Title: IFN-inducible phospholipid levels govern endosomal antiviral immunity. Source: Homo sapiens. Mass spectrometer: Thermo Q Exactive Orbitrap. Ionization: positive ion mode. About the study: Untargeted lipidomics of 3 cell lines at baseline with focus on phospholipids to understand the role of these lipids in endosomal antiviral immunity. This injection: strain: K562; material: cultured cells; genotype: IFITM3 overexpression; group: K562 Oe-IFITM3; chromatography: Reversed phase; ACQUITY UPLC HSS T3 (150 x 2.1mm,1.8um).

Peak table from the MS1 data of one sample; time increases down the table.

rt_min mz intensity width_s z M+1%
5.04 424.3638 7.9e3 11 - -
5.04 243.1192 6.0e3 13 - -
5.07 468.3087 3.4e4 4 - -
5.07 718.5319 1.1e4 17 - -
5.07 177.1388 7.3e3 20 - -
5.07 159.9701 6.5e3 33 - -
5.07 210.1967 6.3e3 33 - -
5.07 183.1791 1.1e4 64 - -
5.07 763.5312 8.3e3 20 - -
5.07 239.9778 7.7e3 55 - -
5.07 132.0962 7.7e3 86 - -
5.07 225.1964 6.8e3 10 - -
5.07 178.1591 6.6e3 6 - -
5.07 771.4863 6.2e3 7 - -
5.10 155.1490 1.8e4 13 - -
5.10 436.8105 1.4e4 20 - -
5.10 444.3320 2.6e4 4 - -
5.10 281.2475 1.4e4 349 - -
5.10 216.0910 8.3e3 9 - -
5.10 167.1181 7.2e3 81 - -
5.10 305.1573 6.1e3 5 - -
5.13 195.1858 5.8e4 544 - -
5.13 485.3588 2.2e4 35 - -
5.13 175.0011 6.6e3 7 - -
5.13 335.2792 4.8e4 4 - -
5.13 352.3058 3.8e4 5 - -
5.13 393.3324 2.5e4 4 - -
5.13 699.4082 1.8e4 24 - -
5.13 674.5049 1.7e4 5 - -
5.13 743.4342 1.6e4 24 - -
5.13 787.4599 1.2e4 19 - -
5.13 727.4602 9.0e3 14 - -
5.13 362.9572 7.6e3 46 - -
5.13 247.2271 6.4e3 6 - -
5.16 655.3161 5.5e4 4 1 36
5.16 199.9955 7.6e3 9 - -
5.16 184.1827 1.0e4 153 - -
5.16 314.2693 8.8e3 47 - -
5.16 344.9848 8.4e3 26 - -
5.16 265.2527 6.1e3 6 - -
